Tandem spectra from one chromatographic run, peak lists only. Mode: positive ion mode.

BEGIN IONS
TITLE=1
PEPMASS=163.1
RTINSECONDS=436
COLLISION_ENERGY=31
89.1 30
107.2 100
117.1 14
119.1 14
132.0 7
135.0 6
136.0 5
144.1 11
145.1 22
146.0 60
END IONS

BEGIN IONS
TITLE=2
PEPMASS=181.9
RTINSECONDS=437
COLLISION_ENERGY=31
133.1 50
134.1 100
135.1 40
136.1 7
153.2 4
154.2 7
162.1 4
163.3 21
164.0 56
END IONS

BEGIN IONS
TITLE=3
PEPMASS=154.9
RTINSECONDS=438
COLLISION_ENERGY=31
93.2 22
95.1 14
108.3 7
109.1 35
110.1 11
113.1 7
126.1 8
127.2 9
136.0 67
137.1 100
END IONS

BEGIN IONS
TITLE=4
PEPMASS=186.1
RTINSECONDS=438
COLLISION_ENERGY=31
110.1 30
120.1 14
123.2 18
139.1 10
143.1 14
157.1 10
167.1 47
168.3 34
169.1 63
170.1 100
END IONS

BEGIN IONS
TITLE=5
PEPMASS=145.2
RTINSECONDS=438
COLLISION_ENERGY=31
85.1 29
98.1 3
99.1 26
102.0 15
127.1 100
END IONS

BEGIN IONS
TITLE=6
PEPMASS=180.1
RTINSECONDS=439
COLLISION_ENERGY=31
132.3 8
133.1 81
134.1 77
135.2 23
150.4 7
151.0 51
152.1 24
161.3 32
162.0 66
163.1 100
END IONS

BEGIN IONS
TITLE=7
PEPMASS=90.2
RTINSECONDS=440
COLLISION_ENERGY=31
61.2 9
62.2 48
72.1 100
73.1 5
END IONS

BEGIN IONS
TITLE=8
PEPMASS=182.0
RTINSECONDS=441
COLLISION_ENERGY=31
133.2 52
134.2 100
135.1 44
136.2 6
154.1 4
162.0 4
163.3 20
163.9 56
END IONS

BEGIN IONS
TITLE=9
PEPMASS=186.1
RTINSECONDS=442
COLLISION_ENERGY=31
110.1 31
120.0 13
123.1 16
139.2 11
142.9 19
157.1 11
167.1 57
168.3 27
169.1 68
170.0 100
END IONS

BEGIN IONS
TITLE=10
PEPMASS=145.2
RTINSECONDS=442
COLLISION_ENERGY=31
85.1 31
98.1 4
99.1 26
102.0 12
103.1 3
126.0 4
127.1 100
END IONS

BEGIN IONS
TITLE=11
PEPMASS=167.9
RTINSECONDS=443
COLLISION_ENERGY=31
107.2 16
121.2 45
122.2 13
123.2 17
125.1 12
139.1 28
140.1 29
149.1 72
150.0 100
151.1 20
END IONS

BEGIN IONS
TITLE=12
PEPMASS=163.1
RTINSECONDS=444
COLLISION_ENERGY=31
89.1 30
107.1 100
117.1 18
118.0 8
119.0 20
132.0 32
134.0 21
135.1 8
145.1 31
146.0 45
END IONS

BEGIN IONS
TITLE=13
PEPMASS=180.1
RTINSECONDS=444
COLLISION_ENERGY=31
132.3 13
133.1 74
134.1 83
135.2 25
147.0 9
151.0 40
152.0 22
161.2 24
162.0 71
163.1 100
END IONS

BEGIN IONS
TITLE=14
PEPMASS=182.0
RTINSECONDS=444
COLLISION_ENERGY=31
105.0 3
133.2 49
134.1 100
135.1 43
136.2 8
154.2 5
162.0 4
163.1 12
164.0 39
END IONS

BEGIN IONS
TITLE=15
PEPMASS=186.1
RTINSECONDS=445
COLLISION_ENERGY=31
110.1 44
120.0 14
123.1 25
139.1 13
143.0 23
157.0 14
167.1 70
168.3 43
169.1 86
170.1 100
END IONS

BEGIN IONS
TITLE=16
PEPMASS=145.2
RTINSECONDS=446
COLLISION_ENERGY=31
85.1 42
86.2 3
98.2 4
99.1 24
102.0 9
103.2 4
127.0 100
END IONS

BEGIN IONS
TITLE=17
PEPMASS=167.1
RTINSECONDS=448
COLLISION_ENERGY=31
107.0 14
120.1 100
121.2 60
125.2 15
135.1 15
138.2 16
139.2 35
148.1 22
149.1 85
150.1 16
END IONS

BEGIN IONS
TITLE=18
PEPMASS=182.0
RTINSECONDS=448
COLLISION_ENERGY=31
133.1 45
134.2 100
135.1 45
136.1 6
149.0 5
154.1 4
163.1 12
164.0 28
165.1 4
END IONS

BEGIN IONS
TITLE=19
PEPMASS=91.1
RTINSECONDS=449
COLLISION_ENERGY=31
73.1 100
END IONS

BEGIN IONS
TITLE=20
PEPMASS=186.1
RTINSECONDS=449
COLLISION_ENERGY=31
110.1 29
120.1 13
123.1 17
142.9 18
151.0 13
157.1 12
167.1 51
168.2 26
169.1 68
170.0 100
END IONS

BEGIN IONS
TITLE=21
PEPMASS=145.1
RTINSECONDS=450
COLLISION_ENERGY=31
85.1 48
86.2 4
98.1 3
99.1 24
102.0 8
103.2 4
127.0 100
END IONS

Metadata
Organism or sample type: Rattus norvegicus
MS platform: Thermo Q Exactive Orbitrap
Study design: Study of cerebral metabolite pools in rat brain after acute cocaine injection and after withdrawal following repeated cocaine, compared with controls.
Sample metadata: material: brain tissue; method: positive mode, reversed phase C18-PFP; chromatography: Reversed phase; ACE Excel 2 C18-PFP (100 x 2.1mm, 2um)
Dataset: Cocaine administration and withdrawal
Accession: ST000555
